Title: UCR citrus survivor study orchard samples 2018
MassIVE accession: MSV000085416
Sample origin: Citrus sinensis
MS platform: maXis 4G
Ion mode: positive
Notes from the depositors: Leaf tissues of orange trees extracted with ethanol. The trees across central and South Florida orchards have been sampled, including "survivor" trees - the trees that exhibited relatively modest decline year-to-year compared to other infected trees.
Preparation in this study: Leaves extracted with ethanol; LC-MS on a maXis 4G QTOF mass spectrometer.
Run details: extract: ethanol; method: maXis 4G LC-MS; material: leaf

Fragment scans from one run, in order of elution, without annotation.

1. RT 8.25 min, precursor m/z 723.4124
```text
pk 120.0805 20
pk 137.1308 5
pk 222.2211 68
pk 223.2247 10
pk 265.0851 4
pk 277.2274 9
pk 282.1133 7
pk 309.1252 4
pk 369.2904 4
pk 395.2738 3
pk 417.1818 6
pk 570.2598 9
pk 571.2618 5
pk 723.4132 100
```

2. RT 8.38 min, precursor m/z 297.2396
```text
pk 109.1014 4
pk 111.0820 6
pk 115.0528 4
pk 121.1029 4
pk 123.0750 4
pk 123.1155 5
pk 175.0408 19
pk 176.0396 4
pk 189.0456 6
pk 225.0191 4
pk 260.2485 4
pk 273.0746 4
pk 282.0798 4
pk 297.2383 100
```

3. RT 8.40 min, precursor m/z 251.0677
```text
pk 113.0687 11
pk 124.9536 14
pk 128.0598 12
pk 136.9312 24
pk 166.9750 10
pk 171.0269 13
pk 195.0667 15
pk 196.0749 18
pk 197.0717 10
pk 200.0269 14
pk 203.1769 15
pk 227.0703 10
pk 236.1305 14
pk 251.0670 100
```

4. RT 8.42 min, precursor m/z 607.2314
```text
pk 189.0512 16
pk 209.0834 7
pk 229.0866 12
pk 345.2421 19
pk 346.2483 18
pk 349.1403 54
pk 350.1440 17
pk 351.2480 21
pk 365.1364 100
pk 366.1390 11
pk 505.1609 13
pk 604.3656 6
pk 605.4271 11
pk 607.2351 84
```

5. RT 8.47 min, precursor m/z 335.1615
```text
pk 89.0627 23
pk 91.0548 14
pk 144.0918 11
pk 203.1790 12
pk 285.0345 11
pk 301.1073 13
pk 301.2946 12
pk 306.1190 14
pk 306.1662 12
pk 315.1100 12
pk 319.2703 16
pk 320.3112 12
pk 333.2195 13
pk 335.1644 100
```

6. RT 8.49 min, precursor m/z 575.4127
```text
pk 81.0308 3
pk 125.0554 2
pk 183.0973 2
pk 189.0511 2
pk 243.1697 2
pk 251.0668 1
pk 297.1002 1
pk 345.2409 17
pk 346.2420 2
pk 349.1400 13
pk 350.1462 2
pk 573.2620 2
pk 573.3116 2
pk 575.4124 100
```

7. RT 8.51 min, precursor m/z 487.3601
```text
pk 187.0359 6
pk 189.0555 8
pk 229.0882 5
pk 243.1022 4
pk 259.0955 13
pk 260.0994 2
pk 272.0608 3
pk 313.2765 2
pk 321.2775 3
pk 363.2861 2
pk 485.1943 2
pk 485.2618 9
pk 485.3268 13
pk 487.3608 100
```

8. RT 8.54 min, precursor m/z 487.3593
```text
pk 97.1028 2
pk 183.0408 3
pk 187.0390 6
pk 226.2236 2
pk 229.0482 2
pk 243.1013 12
pk 259.0959 10
pk 321.2817 5
pk 363.2853 5
pk 485.1933 4
pk 485.2383 5
pk 485.2678 4
pk 485.3253 12
pk 487.3591 100
```

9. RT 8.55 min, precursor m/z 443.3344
```text
pk 133.0996 3
pk 145.1002 3
pk 241.1551 4
pk 285.1833 9
pk 314.2725 3
pk 315.2794 4
pk 343.2244 11
pk 344.2356 3
pk 400.6851 3
pk 403.1381 3
pk 403.1886 51
pk 404.1953 11
pk 409.1932 3
pk 443.3360 100
```

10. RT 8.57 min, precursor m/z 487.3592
```text
pk 187.0351 3
pk 189.0525 11
pk 227.0658 4
pk 229.0798 6
pk 243.0999 25
pk 244.1063 4
pk 259.0959 7
pk 283.1313 4
pk 321.2737 4
pk 363.0783 4
pk 363.2853 5
pk 485.1898 21
pk 485.3239 14
pk 487.3595 100
```

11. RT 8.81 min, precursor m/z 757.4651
```text
pk 183.0379 8
pk 281.0898 10
pk 304.0498 8
pk 317.1750 10
pk 377.2668 37
pk 378.2647 11
pk 379.2586 13
pk 403.1883 100
pk 477.2362 9
pk 483.2425 9
pk 493.8175 16
pk 494.3263 17
pk 495.2445 12
pk 755.4908 9
```

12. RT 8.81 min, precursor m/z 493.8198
```text
pk 250.1602 2
pk 310.1972 2
pk 317.2080 2
pk 366.7365 4
pk 367.2409 2
pk 373.7470 2
pk 423.2807 3
pk 436.7885 2
pk 479.8191 5
pk 480.3267 3
pk 484.8163 3
pk 485.3136 2
pk 491.2973 2
pk 493.8195 100
```

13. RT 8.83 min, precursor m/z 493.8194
```text
pk 267.1163 2
pk 310.6918 2
pk 315.1909 2
pk 366.7384 5
pk 394.7692 2
pk 423.2798 3
pk 430.2900 1
pk 479.8223 6
pk 480.3223 3
pk 484.8153 3
pk 485.3187 2
pk 491.3005 9
pk 492.3038 4
pk 493.8192 100
```

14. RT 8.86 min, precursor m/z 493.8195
```text
pk 229.0798 8
pk 245.0826 16
pk 251.0620 8
pk 252.1768 15
pk 265.0885 21
pk 266.0987 10
pk 267.0963 10
pk 329.1497 10
pk 389.2521 8
pk 405.1894 8
pk 491.2989 100
pk 491.3886 12
pk 492.3052 56
pk 493.8227 90
```

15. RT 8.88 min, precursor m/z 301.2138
```text
pk 95.0838 6
pk 108.0866 6
pk 135.0778 18
pk 175.0396 24
pk 187.0386 10
pk 209.1236 8
pk 230.1728 6
pk 243.0669 8
pk 281.1413 6
pk 287.0531 7
pk 287.0826 11
pk 290.0826 13
pk 299.2004 8
pk 301.2161 100
```

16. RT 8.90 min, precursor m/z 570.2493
```text
pk 256.0585 5
pk 258.0764 7
pk 268.0583 6
pk 270.0685 8
pk 283.0858 11
pk 286.0719 13
pk 326.1366 41
pk 327.1489 7
pk 345.2378 33
pk 346.2522 5
pk 354.1350 48
pk 355.1396 6
pk 502.1911 9
pk 570.2501 100
```

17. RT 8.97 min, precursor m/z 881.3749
```text
pk 175.0382 9
pk 471.3480 9
pk 475.2119 10
pk 523.2377 10
pk 547.2363 22
pk 582.2455 20
pk 583.2537 11
pk 589.2401 13
pk 607.2559 100
pk 608.2539 31
pk 609.2633 15
pk 637.2913 14
pk 835.3155 13
pk 881.3774 62
```

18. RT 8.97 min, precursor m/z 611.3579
```text
pk 91.0572 13
pk 303.0957 17
pk 313.1447 13
pk 349.1414 32
pk 350.1471 26
pk 386.2426 14
pk 481.2490 13
pk 569.2512 17
pk 608.2593 38
pk 608.3688 23
pk 608.8708 19
pk 609.2719 94
pk 609.3748 27
pk 611.3578 100
```

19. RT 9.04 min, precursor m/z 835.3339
```text
pk 185.0575 8
pk 213.0541 88
pk 214.0588 16
pk 446.2066 8
pk 474.2055 7
pk 475.2134 15
pk 535.2343 10
pk 547.2337 21
pk 548.2453 8
pk 549.2475 8
pk 607.2570 59
pk 608.2609 51
pk 609.2614 8
pk 835.3312 100
```

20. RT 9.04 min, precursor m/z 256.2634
```text
pk 173.0563 5
pk 189.0531 4
pk 201.0551 11
pk 202.0251 6
pk 203.0292 5
pk 205.0489 11
pk 213.0521 6
pk 217.0479 10
pk 226.0601 4
pk 227.0697 18
pk 229.0497 56
pk 243.0643 9
pk 244.0738 11
pk 256.2620 100
```

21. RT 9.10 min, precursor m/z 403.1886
```text
pk 95.0835 18
pk 119.0831 26
pk 135.0776 10
pk 161.1312 11
pk 177.1667 11
pk 187.0744 15
pk 203.0770 10
pk 245.0777 10
pk 253.0929 12
pk 334.1149 20
pk 335.1271 26
pk 345.2360 10
pk 384.1066 15
pk 403.1900 100
```

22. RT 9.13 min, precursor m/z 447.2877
```text
pk 125.0565 14
pk 134.0591 6
pk 137.1404 5
pk 155.0113 16
pk 161.1305 6
pk 181.0826 7
pk 183.0443 28
pk 214.0643 5
pk 311.0784 5
pk 343.2210 25
pk 427.3298 7
pk 445.2921 100
pk 445.3654 7
pk 447.2877 15
```

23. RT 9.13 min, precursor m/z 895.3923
```text
pk 523.2692 14
pk 551.2709 13
pk 579.2594 28
pk 583.2975 19
pk 584.2956 9
pk 611.2884 49
pk 612.2909 31
pk 621.2689 23
pk 622.2681 24
pk 649.2939 10
pk 653.3005 100
pk 654.2985 44
pk 655.2885 10
pk 895.3971 36
```

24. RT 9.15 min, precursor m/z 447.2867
```text
pk 105.0716 8
pk 155.0092 24
pk 183.0415 29
pk 203.1825 9
pk 211.0742 12
pk 273.0653 7
pk 285.0619 28
pk 299.0728 9
pk 300.0810 38
pk 311.1902 8
pk 326.1036 30
pk 343.2216 23
pk 344.2266 15
pk 445.2917 100
```

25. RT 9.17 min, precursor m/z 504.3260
```text
pk 89.0593 2
pk 99.1187 3
pk 133.0885 5
pk 259.0961 4
pk 281.0768 4
pk 333.1875 3
pk 415.0953 4
pk 493.3333 4
pk 501.3411 40
pk 501.7921 11
pk 502.2923 7
pk 502.3418 25
pk 502.3797 11
pk 504.3268 100
```

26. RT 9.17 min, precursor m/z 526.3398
```text
pk 85.1000 19
pk 229.0860 18
pk 265.0846 56
pk 267.1089 16
pk 281.0738 29
pk 299.0911 17
pk 314.1051 17
pk 350.2419 14
pk 410.7214 16
pk 413.2130 15
pk 483.1324 16
pk 507.2962 18
pk 523.3148 18
pk 526.3419 100
```

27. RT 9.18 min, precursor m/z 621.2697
```text
pk 313.1443 9
pk 419.2221 6
pk 433.2003 8
pk 446.2106 6
pk 447.2175 7
pk 448.2153 6
pk 474.2024 6
pk 475.2501 6
pk 519.2366 9
pk 521.2526 7
pk 547.2316 11
pk 549.2435 7
pk 593.2721 6
pk 621.2708 100
```

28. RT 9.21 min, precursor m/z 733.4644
```text
pk 319.0929 5
pk 332.1164 3
pk 334.1180 27
pk 335.1242 52
pk 336.1276 10
pk 353.2659 15
pk 354.2686 6
pk 403.1872 100
pk 404.1913 32
pk 405.1949 3
pk 497.2563 4
pk 531.2828 4
pk 565.3151 4
pk 731.4402 4
```

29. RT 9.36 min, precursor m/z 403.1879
```text
pk 81.0707 6
pk 187.0387 6
pk 189.0530 6
pk 209.1341 6
pk 243.0974 9
pk 262.0987 9
pk 293.1157 17
pk 319.1303 8
pk 334.1196 100
pk 335.1260 94
pk 336.1304 27
pk 337.1326 8
pk 373.0815 6
pk 403.1910 100
```

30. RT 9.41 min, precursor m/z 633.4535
```text
pk 208.1438 8
pk 229.0866 12
pk 236.1729 10
pk 268.0724 9
pk 309.1246 9
pk 319.1930 11
pk 335.1234 13
pk 403.1927 44
pk 404.1866 26
pk 595.3912 10
pk 631.2731 11
pk 631.3514 9
pk 631.4007 12
pk 633.4522 100
```

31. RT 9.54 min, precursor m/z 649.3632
```text
pk 105.0327 30
pk 106.0355 2
pk 166.0487 4
pk 229.0859 3
pk 254.1178 100
pk 255.1213 15
pk 256.1230 2
pk 325.2715 38
pk 326.2731 6
pk 327.1558 2
pk 396.2547 7
pk 397.2526 2
pk 647.4686 6
pk 649.3559 5
```

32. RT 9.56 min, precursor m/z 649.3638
```text
pk 105.0322 40
pk 166.0456 4
pk 254.1169 100
pk 255.1210 25
pk 325.2264 4
pk 325.2724 58
pk 338.0996 4
pk 339.0959 3
pk 340.1198 8
pk 396.2586 6
pk 397.2463 4
pk 493.2169 3
pk 573.2482 3
pk 647.4706 15
```

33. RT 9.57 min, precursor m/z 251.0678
```text
pk 105.0329 8
pk 116.0006 11
pk 145.0987 16
pk 161.1010 12
pk 163.1111 13
pk 168.0825 9
pk 188.9686 7
pk 195.0729 11
pk 212.1196 12
pk 220.1027 8
pk 226.9616 9
pk 232.1158 8
pk 249.1766 12
pk 251.0668 100
```

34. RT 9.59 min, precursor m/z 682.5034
```text
pk 116.0717 7
pk 119.0872 5
pk 121.0998 8
pk 131.0849 4
pk 135.1172 7
pk 145.1012 4
pk 159.1178 5
pk 175.1464 4
pk 187.1490 6
pk 198.1117 8
pk 199.1489 6
pk 201.1629 5
pk 295.2418 6
pk 682.5042 100
```

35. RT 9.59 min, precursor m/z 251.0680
```text
pk 128.0625 12
pk 146.1025 9
pk 161.1354 6
pk 163.0745 11
pk 196.1138 10
pk 203.1805 10
pk 235.0070 6
pk 235.1341 8
pk 249.0268 9
pk 251.0648 100
```

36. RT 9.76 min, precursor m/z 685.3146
```text
pk 241.1476 6
pk 281.0757 10
pk 282.0854 7
pk 411.1403 5
pk 427.2219 100
pk 428.2285 44
pk 449.2404 6
pk 491.2273 4
pk 645.3008 4
pk 668.3193 5
pk 668.6324 4
pk 682.4597 4
pk 683.3127 5
pk 683.3797 4
```

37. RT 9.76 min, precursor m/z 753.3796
```text
pk 167.1032 12
pk 327.2155 12
pk 349.1477 49
pk 350.2143 53
pk 358.0158 11
pk 427.2222 100
pk 428.2250 30
pk 493.3534 11
pk 507.4030 14
pk 588.5198 12
pk 626.5364 13
pk 749.4702 12
pk 749.5361 17
pk 751.5447 23
```

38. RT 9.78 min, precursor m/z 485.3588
```text
pk 123.1138 16
pk 174.1383 14
pk 205.0495 17
pk 229.0842 42
pk 259.0973 36
pk 315.0862 16
pk 328.1179 14
pk 337.1751 17
pk 429.2627 21
pk 467.3521 17
pk 482.3710 17
pk 483.3249 41
pk 483.3814 22
pk 485.3529 100
```

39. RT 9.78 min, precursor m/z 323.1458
```text
pk 183.0819 21
pk 211.0665 12
pk 213.0569 13
pk 239.0698 14
pk 241.0490 19
pk 255.0672 13
pk 281.0763 78
pk 282.0841 23
pk 293.1944 10
pk 294.0793 14
pk 297.1073 11
pk 300.0910 11
pk 321.1425 12
pk 323.1470 100
```

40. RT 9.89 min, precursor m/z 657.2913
```text
pk 265.0831 20
pk 351.1535 17
pk 419.2169 100
pk 420.2202 35
pk 427.2247 44
pk 428.2264 22
pk 502.2073 15
pk 524.2401 19
pk 575.2590 15
pk 583.2501 24
pk 611.2380 19
pk 638.3137 14
pk 655.3198 14
pk 657.2864 29
```

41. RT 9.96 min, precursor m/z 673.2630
```text
pk 229.0833 6
pk 349.1433 17
pk 428.2213 4
pk 542.3958 3
pk 551.2117 3
pk 557.1746 3
pk 613.2432 8
pk 614.2444 4
pk 641.2396 6
pk 642.2408 5
pk 656.2626 3
pk 671.2563 3
pk 671.4237 4
pk 673.2653 100
```

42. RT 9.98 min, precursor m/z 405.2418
```text
pk 131.0498 45
pk 161.1304 24
pk 189.0562 83
pk 190.0593 20
pk 243.0638 29
pk 243.1001 87
pk 244.1028 36
pk 255.0988 100
pk 269.1219 41
pk 283.1303 26
pk 309.1491 19
pk 403.1893 45
pk 403.2733 33
pk 403.3135 23
```

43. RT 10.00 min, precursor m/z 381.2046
```text
pk 121.0968 9
pk 135.1131 18
pk 173.0662 11
pk 203.0326 13
pk 215.0314 19
pk 227.0658 11
pk 257.0797 41
pk 259.0958 11
pk 271.0958 24
pk 313.1389 100
pk 325.1407 60
pk 367.2057 13
pk 379.3171 13
pk 381.2095 74
```

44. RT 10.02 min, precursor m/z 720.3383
```text
pk 229.0857 15
pk 264.0759 14
pk 334.1821 13
pk 466.2538 15
pk 490.2251 16
pk 501.2168 19
pk 545.2443 14
pk 560.2704 14
pk 646.2978 16
pk 661.3236 90
pk 662.3278 43
pk 663.3342 16
pk 716.9607 13
pk 720.3397 100
```

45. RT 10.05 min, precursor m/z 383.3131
```text
pk 108.0964 2
pk 129.0491 2
pk 137.0544 3
pk 201.0887 2
pk 215.0726 2
pk 242.0546 3
pk 257.0793 8
pk 266.0753 2
pk 313.1416 23
pk 314.1473 4
pk 315.1494 2
pk 381.1373 3
pk 381.2011 5
pk 383.3123 100
```

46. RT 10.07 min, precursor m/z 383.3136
```text
pk 215.0354 2
pk 217.0505 2
pk 243.1021 2
pk 255.1082 1
pk 257.0789 4
pk 258.0810 2
pk 266.0682 2
pk 271.0933 2
pk 313.1422 15
pk 313.2095 1
pk 314.1512 4
pk 362.0979 1
pk 381.2078 2
pk 383.3125 100
```

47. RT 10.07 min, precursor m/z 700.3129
```text
pk 434.2542 9
pk 447.2153 10
pk 459.2231 10
pk 460.2256 44
pk 461.2287 24
pk 492.2515 24
pk 505.2219 31
pk 519.2404 9
pk 520.2458 24
pk 521.2595 14
pk 531.2469 10
pk 559.2356 10
pk 591.2550 28
pk 700.3118 100
```

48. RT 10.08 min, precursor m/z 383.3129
```text
pk 123.0389 1
pk 135.1144 2
pk 215.0423 1
pk 215.0693 1
pk 229.0849 2
pk 245.0853 1
pk 255.1018 2
pk 257.0791 3
pk 313.1428 11
pk 314.1399 1
pk 381.1972 2
pk 381.3151 2
pk 381.3748 1
pk 383.3139 100
```

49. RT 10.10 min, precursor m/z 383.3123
```text
pk 177.0874 2
pk 195.0985 2
pk 215.0616 2
pk 229.0883 2
pk 257.0794 6
pk 258.0865 2
pk 271.0915 3
pk 313.1452 23
pk 314.1407 3
pk 340.1870 2
pk 343.1822 2
pk 381.2023 6
pk 381.2950 13
pk 383.3130 100
```

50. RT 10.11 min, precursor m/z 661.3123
```text
pk 181.0782 2
pk 229.0847 3
pk 265.0813 12
pk 271.0959 2
pk 351.1583 35
pk 352.1597 11
pk 401.1773 3
pk 419.2197 83
pk 420.2220 12
pk 421.2216 4
pk 659.2846 2
pk 659.4777 3
pk 659.5162 3
pk 661.3132 100
```

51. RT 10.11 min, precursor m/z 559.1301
```text
pk 140.0688 5
pk 197.0770 5
pk 219.2204 4
pk 223.0628 11
pk 224.0634 5
pk 251.0668 5
pk 258.0801 4
pk 269.0001 5
pk 301.0567 5
pk 378.2907 4
pk 556.2539 5
pk 557.3683 9
pk 557.3940 10
pk 559.1330 100
```

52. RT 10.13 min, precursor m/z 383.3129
```text
pk 187.0043 15
pk 190.9950 18
pk 223.0905 16
pk 241.0480 15
pk 257.0804 64
pk 271.0978 17
pk 309.1335 18
pk 313.1412 97
pk 314.1456 35
pk 315.1430 24
pk 342.1795 24
pk 381.2091 45
pk 381.3030 67
pk 383.3134 100
```

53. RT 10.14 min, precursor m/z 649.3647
```text
pk 105.0332 54
pk 106.0365 6
pk 166.0510 3
pk 254.0380 3
pk 254.0831 3
pk 254.1177 100
pk 255.1213 25
pk 321.2067 2
pk 396.2531 8
pk 397.2565 4
pk 493.2492 2
pk 566.2952 3
pk 647.4864 2
pk 649.3632 4
```

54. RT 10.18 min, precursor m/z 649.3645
```text
pk 105.0332 35
pk 106.0355 5
pk 121.0258 2
pk 121.0989 1
pk 166.0506 5
pk 254.1178 100
pk 255.1212 19
pk 256.1259 2
pk 328.1940 1
pk 339.1022 1
pk 396.2531 6
pk 397.2562 2
pk 418.2041 2
pk 647.4641 1
```

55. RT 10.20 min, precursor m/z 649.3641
```text
pk 99.0836 7
pk 105.0326 17
pk 147.1008 7
pk 227.1366 6
pk 254.1182 100
pk 255.1257 17
pk 324.2115 6
pk 327.1773 6
pk 349.1457 13
pk 364.1014 6
pk 454.1273 6
pk 522.5186 6
pk 565.2518 7
pk 647.4572 20
```

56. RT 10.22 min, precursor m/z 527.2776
```text
pk 119.0838 3
pk 131.0478 2
pk 159.0440 2
pk 161.1317 11
pk 189.0554 5
pk 195.0984 2
pk 243.1035 3
pk 265.0791 4
pk 365.1381 17
pk 425.2088 24
pk 426.2123 8
pk 525.2960 2
pk 525.3394 3
pk 527.2781 100
```

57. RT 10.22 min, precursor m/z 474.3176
```text
pk 95.0855 8
pk 123.1148 6
pk 151.0727 7
pk 177.1277 7
pk 205.1959 7
pk 229.0819 14
pk 243.1709 6
pk 289.1084 6
pk 437.3953 6
pk 463.8334 8
pk 471.3471 8
pk 472.3151 6
pk 472.3883 7
pk 474.3132 100
```

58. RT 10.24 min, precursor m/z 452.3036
```text
pk 109.0996 7
pk 137.1355 5
pk 177.1247 4
pk 184.9490 4
pk 185.1257 6
pk 205.1270 4
pk 229.0877 6
pk 292.8930 4
pk 341.2358 4
pk 347.2850 4
pk 381.2867 5
pk 415.3572 6
pk 431.3400 4
pk 452.3033 100
```

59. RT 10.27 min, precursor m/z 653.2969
```text
pk 405.2042 11
pk 494.1526 21
pk 503.2432 19
pk 504.2484 11
pk 508.1211 10
pk 521.2571 19
pk 565.2408 71
pk 566.2471 34
pk 594.1671 22
pk 595.1685 16
pk 596.1654 19
pk 651.3136 11
pk 651.4500 10
pk 653.2927 100
```

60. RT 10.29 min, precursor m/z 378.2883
```text
pk 115.0502 11
pk 121.0269 39
pk 130.9998 5
pk 169.1908 6
pk 192.0993 6
pk 193.0930 6
pk 257.0794 7
pk 271.0436 5
pk 313.1399 27
pk 323.2212 6
pk 325.1497 8
pk 341.2492 5
pk 359.2444 7
pk 378.2878 100
```

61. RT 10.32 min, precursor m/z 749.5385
```text
pk 127.0410 1
pk 149.1377 1
pk 215.0763 1
pk 308.9380 1
pk 496.2921 1
pk 570.2960 1
pk 589.4802 1
pk 745.5768 1
pk 746.4615 1
pk 747.5106 1
pk 749.5388 100
```

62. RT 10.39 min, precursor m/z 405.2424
```text
pk 172.0856 2
pk 182.0680 2
pk 197.0576 3
pk 200.0838 2
pk 211.0755 6
pk 227.0695 7
pk 228.0751 3
pk 243.1006 36
pk 244.1073 7
pk 281.1165 3
pk 334.1257 2
pk 373.2161 3
pk 403.1921 2
pk 405.2415 100
```

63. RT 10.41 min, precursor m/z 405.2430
```text
pk 131.0496 4
pk 175.1510 5
pk 177.0907 5
pk 184.0844 4
pk 197.0586 5
pk 227.0673 4
pk 243.0995 34
pk 244.1075 6
pk 319.0916 5
pk 335.1273 11
pk 403.1863 5
pk 403.3168 4
pk 403.3569 4
pk 405.2426 100
```

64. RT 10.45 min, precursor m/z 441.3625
```text
pk 93.0706 8
pk 111.1172 8
pk 123.0384 15
pk 135.1145 9
pk 147.1171 8
pk 151.0800 7
pk 190.9642 6
pk 237.1699 9
pk 256.2041 9
pk 403.2004 6
pk 421.3485 8
pk 423.3670 10
pk 439.3463 10
pk 441.3560 100
```

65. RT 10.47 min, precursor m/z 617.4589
```text
pk 117.0872 2
pk 169.1040 2
pk 193.0978 2
pk 239.0564 2
pk 272.0509 3
pk 349.2178 2
pk 387.2521 2
pk 481.2651 3
pk 538.2237 2
pk 550.3134 2
pk 615.3854 12
pk 615.5061 3
pk 615.8978 5
pk 617.4590 100
```

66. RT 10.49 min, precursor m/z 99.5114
```text
pk 78.9981 22
pk 79.0187 16
pk 88.0036 100
pk 89.0010 13
pk 93.0046 22
pk 93.9976 10
pk 97.0090 95
pk 97.9242 13
pk 98.0062 37
```

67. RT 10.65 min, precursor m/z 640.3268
```text
pk 121.0280 12
pk 150.0553 12
pk 163.1487 7
pk 166.0489 100
pk 175.0375 25
pk 187.0359 8
pk 203.0705 66
pk 204.0735 8
pk 234.1146 6
pk 396.2550 95
pk 397.2569 30
pk 398.2494 10
pk 637.3013 8
pk 640.3271 82
```

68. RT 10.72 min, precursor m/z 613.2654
```text
pk 329.1800 10
pk 353.2957 9
pk 369.2086 15
pk 395.2114 8
pk 396.2974 9
pk 425.1927 8
pk 471.2189 9
pk 498.2643 9
pk 525.2496 13
pk 526.2602 15
pk 527.2720 10
pk 528.2599 13
pk 553.2396 24
pk 613.2696 100
```

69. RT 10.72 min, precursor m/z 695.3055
```text
pk 184.8858 20
pk 229.0918 22
pk 235.0970 20
pk 302.1429 23
pk 313.2668 32
pk 396.2515 28
pk 464.7192 23
pk 467.3555 22
pk 479.2106 30
pk 571.4675 36
pk 608.3010 30
pk 651.2753 26
pk 693.4533 34
pk 695.3091 100
```

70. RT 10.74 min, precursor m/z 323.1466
```text
pk 155.0852 11
pk 181.0620 9
pk 183.0798 11
pk 197.0886 8
pk 213.0526 11
pk 220.8687 10
pk 239.0642 23
pk 241.0489 21
pk 259.1049 16
pk 271.0984 11
pk 281.0783 33
pk 285.1114 20
pk 297.1108 17
pk 323.1467 100
```

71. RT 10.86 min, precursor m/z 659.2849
```text
pk 109.0996 7
pk 132.9880 7
pk 213.1169 7
pk 227.1244 12
pk 277.1690 7
pk 301.2000 7
pk 403.1870 14
pk 599.2662 7
pk 641.2661 7
pk 655.9388 9
pk 656.4406 8
pk 657.4340 11
pk 657.4990 7
pk 659.2850 100
```

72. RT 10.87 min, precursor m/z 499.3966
```text
pk 117.0936 3
pk 121.1003 4
pk 137.0594 6
pk 141.0775 4
pk 165.0559 4
pk 173.0566 4
pk 221.0080 4
pk 259.0977 5
pk 339.1506 4
pk 340.1208 4
pk 362.2854 4
pk 459.3211 4
pk 497.3740 4
pk 499.3943 100
```

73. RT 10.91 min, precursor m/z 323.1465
```text
pk 89.0632 9
pk 97.0979 7
pk 137.1299 8
pk 235.0880 9
pk 241.0497 18
pk 253.0847 11
pk 255.0665 11
pk 267.2674 16
pk 281.0797 75
pk 282.0844 11
pk 285.1071 8
pk 285.2789 69
pk 297.1104 17
pk 323.1480 100
```

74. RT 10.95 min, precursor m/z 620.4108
```text
pk 115.0652 5
pk 133.0806 6
pk 189.1063 5
pk 232.1589 5
pk 254.1468 5
pk 259.0908 5
pk 311.2047 5
pk 349.1525 5
pk 369.0479 5
pk 393.9377 5
pk 559.4793 8
pk 617.4179 13
pk 618.4506 9
pk 620.4091 100
```

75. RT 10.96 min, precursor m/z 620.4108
```text
pk 85.1040 5
pk 157.1219 6
pk 164.1188 5
pk 194.8596 6
pk 229.1211 6
pk 255.1229 5
pk 270.1797 5
pk 275.0434 5
pk 277.1053 5
pk 330.7521 5
pk 337.2892 8
pk 365.1586 5
pk 609.4150 6
pk 620.4069 100
```

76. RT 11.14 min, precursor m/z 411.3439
```text
pk 79.0534 3
pk 109.0995 3
pk 111.0632 3
pk 121.1000 3
pk 147.1186 2
pk 167.0098 3
pk 169.1012 3
pk 255.2166 3
pk 300.6801 3
pk 395.3146 3
pk 396.3771 2
pk 409.1767 6
pk 409.2652 3
pk 411.3433 100
```

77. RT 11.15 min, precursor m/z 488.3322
```text
pk 115.0747 5
pk 137.0985 4
pk 157.0842 3
pk 229.0349 3
pk 251.1234 5
pk 259.0974 9
pk 283.2613 3
pk 331.3376 3
pk 435.3279 5
pk 447.3305 5
pk 485.3624 9
pk 485.4198 3
pk 486.4257 5
pk 488.3318 100
```

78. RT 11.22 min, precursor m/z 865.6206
```text
pk 194.1720 1
pk 281.0779 1
pk 315.1850 2
pk 485.4831 1
pk 513.4442 1
pk 621.2982 2
pk 622.3123 2
pk 643.2891 6
pk 644.2951 1
pk 701.2446 2
pk 817.5311 1
pk 862.5527 1
pk 863.6612 1
pk 865.6225 100
```

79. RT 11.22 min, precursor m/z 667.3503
```text
pk 209.0848 9
pk 327.1624 8
pk 356.1629 9
pk 387.1944 11
pk 409.3217 9
pk 445.2204 12
pk 448.1836 9
pk 493.2547 12
pk 607.3306 13
pk 608.3344 13
pk 621.3071 14
pk 664.9469 9
pk 665.4419 16
pk 667.3480 100
```

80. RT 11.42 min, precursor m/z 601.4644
```text
pk 125.0541 1
pk 243.1730 2
pk 345.2414 4
pk 483.1785 3
pk 498.2051 1
pk 571.2181 1
pk 598.4478 4
pk 598.4799 4
pk 599.2628 100
pk 599.4384 2
pk 601.4630 74
```

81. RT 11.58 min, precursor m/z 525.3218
```text
pk 123.0398 2
pk 165.1690 2
pk 177.0889 1
pk 209.0795 1
pk 265.0813 3
pk 276.0017 1
pk 283.1139 1
pk 299.0995 1
pk 330.0849 1
pk 481.3642 2
pk 481.8293 1
pk 505.2477 1
pk 523.3900 3
pk 525.3220 100
```

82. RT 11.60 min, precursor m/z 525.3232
```text
pk 83.0844 4
pk 155.0128 4
pk 221.1903 6
pk 265.0831 25
pk 269.1028 4
pk 281.0816 6
pk 282.0788 4
pk 295.1435 4
pk 464.2881 4
pk 481.3611 10
pk 482.3593 4
pk 523.2829 4
pk 523.3271 9
pk 525.3237 100
```

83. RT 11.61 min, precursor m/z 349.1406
```text
pk 123.0804 10
pk 146.9626 3
pk 169.1218 4
pk 171.0396 3
pk 173.0134 3
pk 184.8877 4
pk 190.0038 3
pk 203.2059 4
pk 219.0973 3
pk 251.1101 3
pk 326.1485 5
pk 347.1884 8
pk 347.2437 3
pk 349.1436 100
```

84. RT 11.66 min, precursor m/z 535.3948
```text
pk 81.0683 8
pk 121.0622 11
pk 138.0903 9
pk 281.0797 15
pk 281.1773 5
pk 282.2801 14
pk 313.2695 8
pk 375.2010 5
pk 396.2846 8
pk 424.2100 5
pk 533.3242 5
pk 533.3620 7
pk 533.4110 12
pk 535.3937 100
```

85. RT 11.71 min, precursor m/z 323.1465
```text
pk 155.0876 18
pk 183.0798 12
pk 197.0587 13
pk 213.0572 16
pk 239.0723 30
pk 241.0481 23
pk 255.0640 21
pk 271.0948 11
pk 281.0761 26
pk 282.0825 12
pk 297.1116 22
pk 311.1271 12
pk 321.1377 13
pk 323.1440 100
```

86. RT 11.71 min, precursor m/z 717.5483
```text
pk 121.0994 13
pk 264.2685 13
pk 282.2787 12
pk 321.2068 11
pk 534.4878 13
pk 536.5053 47
pk 537.5010 16
pk 554.5157 82
pk 555.5194 37
pk 556.5244 15
pk 597.5015 10
pk 696.5455 9
pk 715.5344 15
pk 717.5477 100
```

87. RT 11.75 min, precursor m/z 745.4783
```text
pk 97.0656 8
pk 97.1002 7
pk 107.0836 8
pk 148.9965 52
pk 175.1499 13
pk 597.4823 19
pk 599.5054 13
pk 619.4729 15
pk 621.4758 9
pk 623.4802 10
pk 638.5056 7
pk 742.5021 16
pk 743.1512 9
pk 745.4819 100
```

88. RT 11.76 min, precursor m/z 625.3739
```text
pk 83.0863 3
pk 85.0579 1
pk 275.2058 1
pk 314.2851 1
pk 316.2257 2
pk 497.4199 14
pk 498.4214 2
pk 609.4534 1
pk 622.0370 2
pk 622.3040 3
pk 623.0350 2
pk 623.3666 3
pk 623.4695 4
pk 625.3738 100
```

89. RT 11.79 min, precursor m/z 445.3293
```text
pk 83.0870 11
pk 123.0811 18
pk 123.1165 13
pk 147.0676 14
pk 149.1307 13
pk 177.1287 14
pk 219.1415 10
pk 238.0820 11
pk 263.1288 10
pk 399.2891 17
pk 443.1257 11
pk 443.1804 11
pk 443.3436 17
pk 445.3316 100
```

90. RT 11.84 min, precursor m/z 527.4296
```text
pk 81.0674 4
pk 94.9597 3
pk 117.0895 3
pk 262.2514 3
pk 263.2591 3
pk 395.1999 3
pk 465.3677 3
pk 488.4541 3
pk 506.4563 4
pk 525.2283 3
pk 525.3162 4
pk 525.3667 4
pk 525.4136 6
pk 527.4282 100
```

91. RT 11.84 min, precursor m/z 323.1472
```text
pk 132.0524 18
pk 155.0834 33
pk 199.0766 24
pk 211.0758 28
pk 213.0504 20
pk 239.0690 33
pk 241.0485 39
pk 255.0650 95
pk 259.0972 26
pk 267.1076 22
pk 281.0723 24
pk 294.0695 22
pk 297.1131 43
pk 323.1505 100
```
